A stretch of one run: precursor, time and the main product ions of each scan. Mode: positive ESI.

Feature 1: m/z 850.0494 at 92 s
245.937 8
359.938 4
543.958 5
563.979 5
675.980 15
808.003 100
808.939 6
809.004 19
850.050 25

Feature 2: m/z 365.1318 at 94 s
81.043 2
99.112 2
120.077 3
124.038 2
149.026 2
210.951 3
244.083 1
308.870 3
360.085 2
365.135 100

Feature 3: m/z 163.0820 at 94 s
105.031 100
107.048 20
116.989 12
117.982 13
129.975 31
130.123 17
139.981 14
147.042 13
148.982 13
152.031 23

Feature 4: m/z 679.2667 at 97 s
337.103 38
338.110 12
365.133 100
366.141 28

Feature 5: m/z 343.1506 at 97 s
105.033 27
118.000 4
163.075 100
164.076 10
218.020 5

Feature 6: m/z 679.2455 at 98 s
337.101 56
338.106 8
365.136 100
366.138 21
367.136 4

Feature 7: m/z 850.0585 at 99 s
230.930 6
245.937 5
563.975 9
583.977 5
655.976 9
675.985 11
807.913 11
808.000 100
808.994 22
810.001 6

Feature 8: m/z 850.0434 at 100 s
245.936 4
319.940 5
379.043 5
451.953 6
543.964 5
675.981 6
693.988 5
808.002 100
809.008 18
850.044 28

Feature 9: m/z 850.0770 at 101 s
175.989 7
245.941 6
319.927 6
471.950 6
543.960 6
563.959 6
655.964 5
675.987 12
808.004 100
808.991 16

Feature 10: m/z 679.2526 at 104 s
325.265 5
337.025 5
337.061 8
337.108 58
338.108 13
339.114 5
365.137 100
365.654 5
366.141 24
381.132 5

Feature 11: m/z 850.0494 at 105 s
175.999 5
245.934 6
248.914 5
543.958 5
675.975 13
715.156 5
808.000 100
809.006 21
810.014 8
850.049 28

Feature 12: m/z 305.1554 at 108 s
110.975 31
113.057 36
137.060 100
139.038 38
170.916 29
200.153 33
213.085 40
215.000 30
242.062 30
283.000 29

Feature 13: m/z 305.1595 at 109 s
137.061 13
138.059 9
181.038 8
218.002 7
283.030 11
283.075 8
302.082 11
303.093 11
303.205 9
305.157 100

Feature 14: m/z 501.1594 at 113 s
145.048 9
215.033 17
228.064 11
331.223 11
337.038 10
386.854 9
386.955 9
424.055 9
498.151 10
501.162 100

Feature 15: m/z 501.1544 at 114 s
225.106 11
271.082 9
318.955 9
342.141 9
371.092 9
381.226 9
443.179 11
458.928 10
487.311 9
501.161 100

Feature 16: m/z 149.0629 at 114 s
105.034 15
106.041 2
108.042 3
119.943 2
127.003 2
140.951 2
149.059 100

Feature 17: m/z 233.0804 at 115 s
105.033 13
118.919 5
152.048 4
163.073 4
167.059 6
183.949 4
185.078 7
197.015 10
209.056 7
233.076 100

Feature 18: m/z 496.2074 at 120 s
115.040 15
153.058 15
174.038 12
185.082 100
186.083 24
281.105 11
317.125 15
324.854 11
359.044 11
493.116 11

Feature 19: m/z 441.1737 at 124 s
107.047 9
112.013 11
123.043 10
178.974 11
204.106 15
233.079 11
263.014 9
282.875 16
418.769 11
441.173 100

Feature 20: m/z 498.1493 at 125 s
133.048 19
153.053 14
154.061 11
185.081 100
186.082 12
197.080 7
209.079 7
227.093 10
317.127 9
498.150 18

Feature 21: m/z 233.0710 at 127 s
89.058 32
105.034 100
156.994 30
178.997 49
181.123 24
185.033 29
200.065 25
209.067 60
216.030 43
218.070 29

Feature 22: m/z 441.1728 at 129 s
86.094 18
149.054 16
197.015 14
202.043 15
233.070 13
277.014 11
334.812 11
400.027 12
420.146 12
441.171 100

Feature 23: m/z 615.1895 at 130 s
193.067 10
251.129 12
301.078 18
304.189 7
337.104 100
338.106 16
441.118 8
447.017 7
526.194 6
613.048 6

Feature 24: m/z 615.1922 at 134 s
301.075 11
337.060 4
337.105 100
338.106 21

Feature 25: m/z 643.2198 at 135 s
105.032 11
149.059 10
185.134 8
301.072 14
365.097 9
365.136 100
366.137 48
367.185 10
596.120 9
619.519 8

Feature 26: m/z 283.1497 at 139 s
111.048 6
114.066 6
147.131 6
220.084 6
225.113 6
231.058 7
247.101 6
265.194 8
281.143 6
283.152 100

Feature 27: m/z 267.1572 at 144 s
97.084 7
99.983 8
114.064 9
153.137 7
232.041 7
233.158 9
237.112 8
245.065 7
251.135 9
267.155 100

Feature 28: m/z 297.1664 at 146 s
133.000 10
191.149 11
209.099 12
213.053 11
217.113 10
219.060 10
223.030 16
252.036 11
281.168 13
297.169 100

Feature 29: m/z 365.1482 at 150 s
138.052 17
150.065 22
179.005 18
182.083 17
234.124 100
243.097 21
247.026 36
333.136 23
348.233 24
363.195 42

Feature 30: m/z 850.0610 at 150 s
299.930 8
348.950 5
359.947 8
429.934 6
471.959 7
539.187 6
563.968 6
675.977 21
807.999 100
809.002 31

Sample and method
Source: Homo sapiens
MS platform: maXis
Study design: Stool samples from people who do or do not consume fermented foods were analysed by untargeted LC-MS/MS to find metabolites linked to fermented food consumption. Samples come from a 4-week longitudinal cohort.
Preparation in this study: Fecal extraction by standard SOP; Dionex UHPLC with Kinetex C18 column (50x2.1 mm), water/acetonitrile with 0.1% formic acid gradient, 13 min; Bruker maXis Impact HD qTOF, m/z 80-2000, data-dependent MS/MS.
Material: feces
Data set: Danone fermentation study
